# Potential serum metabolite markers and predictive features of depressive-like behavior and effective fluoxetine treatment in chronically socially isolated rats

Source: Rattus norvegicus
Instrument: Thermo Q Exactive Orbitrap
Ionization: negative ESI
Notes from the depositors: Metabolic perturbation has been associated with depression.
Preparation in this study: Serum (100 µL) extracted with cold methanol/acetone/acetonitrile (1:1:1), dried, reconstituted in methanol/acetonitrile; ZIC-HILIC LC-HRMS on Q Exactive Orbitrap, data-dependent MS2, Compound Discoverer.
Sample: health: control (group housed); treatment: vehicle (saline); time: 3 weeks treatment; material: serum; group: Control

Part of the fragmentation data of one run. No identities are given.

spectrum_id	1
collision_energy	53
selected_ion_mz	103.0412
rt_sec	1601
Peak,mz,relative abundance
1,55.4702,0.38
2,57.0345,0.45
3,59.0137,1.00
4,77.4057,0.40
5,77.6074,0.44
6,81.7954,0.49
7,87.9266,0.49
END

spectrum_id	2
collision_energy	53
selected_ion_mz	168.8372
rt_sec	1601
Peak,mz,relative abundance
1,78.9113,0.71
2,108.4324,0.77
3,112.1153,0.66
4,118.6633,0.80
5,168.8375,1.00
END

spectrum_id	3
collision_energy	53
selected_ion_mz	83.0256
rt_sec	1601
Peak,mz,relative abundance
1,56.8662,0.26
2,61.9084,0.26
3,69.8667,0.30
4,78.8816,0.27
5,83.0257,1.00
END

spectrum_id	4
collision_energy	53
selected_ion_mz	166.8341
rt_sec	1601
Peak,mz,relative abundance
1,62.0812,1.00
2,62.7593,0.94
3,67.2973,0.96
4,74.6332,0.83
5,80.4858,0.89
6,144.4246,0.94
END

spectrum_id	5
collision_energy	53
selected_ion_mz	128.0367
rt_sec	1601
Peak,mz,relative abundance
1,54.3749,0.67
2,63.2282,0.58
3,128.0375,1.00
END

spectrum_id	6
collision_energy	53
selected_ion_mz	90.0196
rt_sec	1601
Peak,mz,relative abundance
1,52.1128,0.79
2,56.5526,0.79
3,72.2157,0.87
4,80.8971,0.90
5,82.6561,1.00
END

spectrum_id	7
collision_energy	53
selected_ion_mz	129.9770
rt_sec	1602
Peak,mz,relative abundance
1,60.5034,0.29
2,61.9883,1.00
3,71.4178,0.33
4,74.2689,0.37
5,75.1819,0.29
6,82.9611,0.30
7,99.4107,0.30
8,121.1807,0.35
END

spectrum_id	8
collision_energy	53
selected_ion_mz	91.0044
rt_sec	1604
Peak,mz,relative abundance
1,53.4904,0.99
2,65.8542,1.00
3,68.6548,0.91
4,71.0837,0.94
END

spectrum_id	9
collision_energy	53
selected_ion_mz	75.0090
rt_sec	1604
Peak,mz,relative abundance
1,53.0817,0.09
2,75.0090,1.00
END

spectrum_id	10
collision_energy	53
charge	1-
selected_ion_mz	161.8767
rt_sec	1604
Peak,mz,relative abundance
1,55.9038,0.19
2,118.9353,0.27
3,143.8664,1.00
4,161.8768,0.70
END

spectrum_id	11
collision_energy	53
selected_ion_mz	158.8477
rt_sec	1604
Peak,mz,relative abundance
1,57.2653,0.36
2,90.6929,0.49
3,151.5623,0.46
4,158.8480,1.00
END

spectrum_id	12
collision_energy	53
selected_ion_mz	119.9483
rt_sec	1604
Peak,mz,relative abundance
1,51.7430,0.12
2,57.1085,0.13
3,61.9883,1.00
4,74.1499,0.14
5,79.4692,0.14
6,86.4664,0.13
END

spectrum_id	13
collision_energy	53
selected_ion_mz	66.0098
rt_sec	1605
Peak,mz,relative abundance
1,59.3410,0.04
2,66.0096,1.00
END

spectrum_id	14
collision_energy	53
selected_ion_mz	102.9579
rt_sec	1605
Peak,mz,relative abundance
1,59.0137,1.00
2,59.9673,0.57
3,73.0299,0.96
END

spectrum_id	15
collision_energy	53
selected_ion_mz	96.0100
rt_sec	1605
Peak,mz,relative abundance
1,57.3634,0.24
2,68.0141,1.00
END

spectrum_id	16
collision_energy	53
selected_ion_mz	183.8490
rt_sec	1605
Peak,mz,relative abundance
1,54.0193,0.30
2,56.3869,0.32
3,57.9756,1.00
4,68.7807,0.35
5,69.6836,0.39
6,75.9121,0.38
7,76.7273,0.32
8,103.4749,0.37
9,167.5194,0.43
10,172.2296,0.40
END

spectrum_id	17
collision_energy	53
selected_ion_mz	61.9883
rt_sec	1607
Peak,mz,relative abundance
1,61.9883,1.00
END

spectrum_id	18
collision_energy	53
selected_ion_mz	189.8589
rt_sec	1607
Peak,mz,relative abundance
1,61.9883,1.00
2,63.0436,0.10
3,91.9103,0.14
4,118.8759,0.12
5,143.8662,0.82
6,161.8766,0.60
END

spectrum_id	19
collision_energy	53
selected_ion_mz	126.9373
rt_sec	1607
Peak,mz,relative abundance
1,58.8324,0.36
2,69.0497,0.43
3,81.3106,0.39
4,81.3434,0.37
5,82.9464,1.00
6,85.6521,0.41
7,103.6268,0.42
8,115.6885,0.39
9,115.9594,0.42
END

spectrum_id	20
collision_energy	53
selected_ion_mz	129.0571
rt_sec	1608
Peak,mz,relative abundance
1,52.3437,0.33
2,54.3920,0.35
3,54.7473,0.28
4,59.7269,0.32
5,64.6041,0.30
6,66.2810,0.28
7,71.6965,0.34
8,72.9973,0.28
9,84.9436,1.00
10,85.9357,0.33
11,99.6475,0.38
12,113.2408,0.37
END

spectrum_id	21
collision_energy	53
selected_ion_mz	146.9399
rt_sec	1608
Peak,mz,relative abundance
1,61.4578,0.04
2,61.9883,1.00
3,71.3750,0.04
4,109.5322,0.04
5,110.4872,0.04
6,114.6640,0.04
7,117.4670,0.05
8,120.0861,0.04
9,120.8787,0.04
10,142.6319,0.04
END

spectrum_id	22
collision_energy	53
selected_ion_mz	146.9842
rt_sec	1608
Peak,mz,relative abundance
1,61.9883,1.00
2,89.0253,0.03
END

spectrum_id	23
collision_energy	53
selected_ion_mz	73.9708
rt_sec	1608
Peak,mz,relative abundance
1,51.2273,0.84
2,57.3315,1.00
3,64.4810,0.95
END

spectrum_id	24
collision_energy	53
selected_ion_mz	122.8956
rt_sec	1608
Peak,mz,relative abundance
1,58.0121,0.77
2,61.9920,0.95
3,64.0738,0.77
4,69.0073,0.84
5,74.9241,0.87
6,84.9252,0.81
7,91.8588,0.87
8,97.0425,0.94
9,98.9405,0.85
10,100.0796,1.00
11,107.9381,0.83
12,109.1019,1.00
13,115.9216,0.88
END

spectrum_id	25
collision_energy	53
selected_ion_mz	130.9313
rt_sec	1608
Peak,mz,relative abundance
1,53.9073,0.64
2,64.8854,0.79
3,85.0660,1.00
4,99.0666,0.84
END

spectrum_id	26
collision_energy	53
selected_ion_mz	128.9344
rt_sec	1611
Peak,mz,relative abundance
1,56.0934,0.48
2,68.8122,0.50
3,73.4090,0.43
4,84.9438,1.00
END

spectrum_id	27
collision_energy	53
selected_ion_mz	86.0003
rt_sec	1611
Peak,mz,relative abundance
1,54.2013,0.22
2,55.5777,0.22
3,56.0863,0.21
4,57.7555,0.23
5,62.7370,0.21
6,63.0602,0.20
7,72.6749,0.22
8,86.0000,1.00
END

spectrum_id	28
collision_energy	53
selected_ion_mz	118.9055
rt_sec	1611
Peak,mz,relative abundance
1,59.5825,0.78
2,63.3930,0.74
3,69.9393,0.88
4,82.9956,0.85
5,85.4337,1.00
END

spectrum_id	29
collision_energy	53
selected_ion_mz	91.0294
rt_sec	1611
Peak,mz,relative abundance
1,65.9037,0.90
2,77.5158,0.86
3,85.3933,1.00
END

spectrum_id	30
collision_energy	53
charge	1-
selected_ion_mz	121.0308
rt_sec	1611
Peak,mz,relative abundance
1,63.9536,0.18
2,70.0049,0.16
3,96.8968,0.18
4,121.0312,1.00
END
